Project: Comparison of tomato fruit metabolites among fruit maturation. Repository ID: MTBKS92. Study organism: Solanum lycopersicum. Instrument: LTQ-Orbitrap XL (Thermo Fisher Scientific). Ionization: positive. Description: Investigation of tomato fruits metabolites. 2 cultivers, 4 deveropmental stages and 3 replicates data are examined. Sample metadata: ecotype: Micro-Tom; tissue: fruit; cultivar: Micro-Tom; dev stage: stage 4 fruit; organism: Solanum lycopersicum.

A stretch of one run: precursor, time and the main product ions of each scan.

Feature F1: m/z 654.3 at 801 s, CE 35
618.7 999, 352.8 586, 600.7 565, 438.6 540, 635.6 349, 190.7 121, 420.8 110, 456.5 82, 618.0 70, 440.7 66, 473.7 65, 208.7 51, 455.8 37, 334.7 36, 230.4 34, 226.8 31, 582.8 28, 370.7 23

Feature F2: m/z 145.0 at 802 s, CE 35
143.1 999

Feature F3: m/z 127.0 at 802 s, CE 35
126.6 999

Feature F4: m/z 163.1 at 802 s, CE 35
144.6 999

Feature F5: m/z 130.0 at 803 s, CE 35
121.1 999

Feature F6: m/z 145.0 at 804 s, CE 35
144.6 999

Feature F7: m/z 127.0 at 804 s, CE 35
126.5 999

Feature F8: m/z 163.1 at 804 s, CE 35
144.6 999

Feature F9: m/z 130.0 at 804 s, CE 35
121.1 999

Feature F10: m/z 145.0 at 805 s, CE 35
144.6 999

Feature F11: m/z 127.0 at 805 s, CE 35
126.5 999

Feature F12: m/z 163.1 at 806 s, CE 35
144.6 999, 158.8 28

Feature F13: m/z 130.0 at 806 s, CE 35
129.5 999

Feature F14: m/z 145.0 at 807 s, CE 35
144.6 999

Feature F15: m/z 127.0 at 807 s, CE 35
126.6 999

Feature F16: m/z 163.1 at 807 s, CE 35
144.5 999

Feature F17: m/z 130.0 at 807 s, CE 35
119.9 999

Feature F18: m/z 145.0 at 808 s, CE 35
144.7 999

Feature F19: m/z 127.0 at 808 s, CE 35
126.6 999

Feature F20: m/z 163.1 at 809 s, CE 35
144.6 999

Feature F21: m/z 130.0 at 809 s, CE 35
121.1 999

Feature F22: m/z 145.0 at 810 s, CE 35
144.7 999, 136.9 1

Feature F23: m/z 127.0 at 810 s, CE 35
126.6 999

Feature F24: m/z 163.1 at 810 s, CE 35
144.6 999, 153.8 28

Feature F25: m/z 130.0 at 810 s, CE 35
124.0 999

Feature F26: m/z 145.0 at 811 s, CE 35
144.6 999

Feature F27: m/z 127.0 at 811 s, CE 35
126.5 999

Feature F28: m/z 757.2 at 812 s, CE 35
594.6 999, 448.6 937, 610.5 697, 286.7 135, 432.8 101

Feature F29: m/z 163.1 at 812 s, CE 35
144.6 999, 159.1 25

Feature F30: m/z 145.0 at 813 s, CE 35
144.5 999

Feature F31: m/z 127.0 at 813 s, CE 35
124.8 999

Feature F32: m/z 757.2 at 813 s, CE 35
594.5 999, 448.7 935, 610.5 676, 286.7 146, 432.7 92

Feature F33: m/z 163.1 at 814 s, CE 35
102.1 999

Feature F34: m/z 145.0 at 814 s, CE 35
144.5 999

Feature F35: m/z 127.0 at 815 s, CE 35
126.7 999

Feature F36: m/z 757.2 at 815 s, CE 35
594.5 999, 448.6 905, 610.5 675, 286.7 127, 432.7 100

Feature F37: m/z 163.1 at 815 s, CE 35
144.5 999

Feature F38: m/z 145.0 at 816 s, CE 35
144.7 999, 136.2 1

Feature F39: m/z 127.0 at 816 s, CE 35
126.5 999

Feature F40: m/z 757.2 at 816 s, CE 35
594.6 999, 448.7 912, 610.5 661, 286.7 141, 432.7 93

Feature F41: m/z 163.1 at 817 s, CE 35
144.5 999

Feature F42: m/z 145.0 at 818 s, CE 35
144.7 999

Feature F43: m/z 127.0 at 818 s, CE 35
126.5 999, 127.5 10

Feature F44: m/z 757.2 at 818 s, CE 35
594.5 999, 448.6 855, 610.5 609, 286.7 125, 432.8 89

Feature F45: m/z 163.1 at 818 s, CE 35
144.6 999

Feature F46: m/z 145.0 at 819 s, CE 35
144.5 999

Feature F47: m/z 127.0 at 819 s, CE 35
126.7 999, 124.8 1

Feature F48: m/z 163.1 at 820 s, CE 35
144.6 999

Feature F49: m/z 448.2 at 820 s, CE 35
412.4 999, 430.4 366, 394.6 180, 376.7 83, 429.5 70, 290.7 64, 206.7 37, 248.7 27, 272.8 24

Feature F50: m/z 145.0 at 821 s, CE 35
143.0 999

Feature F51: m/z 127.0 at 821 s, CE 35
116.2 999

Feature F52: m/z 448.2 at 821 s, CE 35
412.4 999, 430.5 323, 394.8 159, 429.8 90, 376.8 86, 290.7 70, 206.7 33, 272.7 28, 248.8 27

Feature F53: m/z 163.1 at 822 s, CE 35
144.6 999

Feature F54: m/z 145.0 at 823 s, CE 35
144.5 999

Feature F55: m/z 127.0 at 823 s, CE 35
126.6 999

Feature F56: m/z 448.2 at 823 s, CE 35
412.4 999, 430.4 378, 394.5 161, 376.7 93, 290.7 72, 429.5 64, 206.6 36, 272.8 26, 248.7 22

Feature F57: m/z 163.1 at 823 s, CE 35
144.5 999, 160.8 29

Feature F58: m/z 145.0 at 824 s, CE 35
144.5 999

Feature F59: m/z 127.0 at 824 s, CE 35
126.5 999

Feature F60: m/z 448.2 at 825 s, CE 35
412.6 999, 430.3 522, 411.9 213, 394.6 207, 376.7 108, 290.7 79, 248.8 34, 206.7 33, 272.8 27, 224.7 20

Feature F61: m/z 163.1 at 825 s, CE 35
144.6 999

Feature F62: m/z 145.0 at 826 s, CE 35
144.6 999

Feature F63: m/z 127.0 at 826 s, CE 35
126.6 999

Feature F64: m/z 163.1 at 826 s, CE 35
126.9 999

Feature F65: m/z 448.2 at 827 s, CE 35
412.4 999, 430.5 365, 394.6 165, 429.9 116, 411.8 113, 376.7 102, 290.8 70, 206.7 43, 429.0 41, 272.9 24, 248.7 22

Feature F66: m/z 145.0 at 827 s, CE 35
84.9 999

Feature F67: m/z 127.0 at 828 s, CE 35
126.5 999

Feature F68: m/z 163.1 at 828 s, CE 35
144.6 999

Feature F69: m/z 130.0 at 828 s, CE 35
121.1 999

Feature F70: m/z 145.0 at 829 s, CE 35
144.5 999

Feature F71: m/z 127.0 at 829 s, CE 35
126.5 999

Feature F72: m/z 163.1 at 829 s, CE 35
144.6 999

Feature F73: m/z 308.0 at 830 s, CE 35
289.7 999, 288.9 95, 181.8 83, 262.8 79, 272.7 72, 249.1 39, 254.8 27

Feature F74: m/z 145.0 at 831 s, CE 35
144.6 999
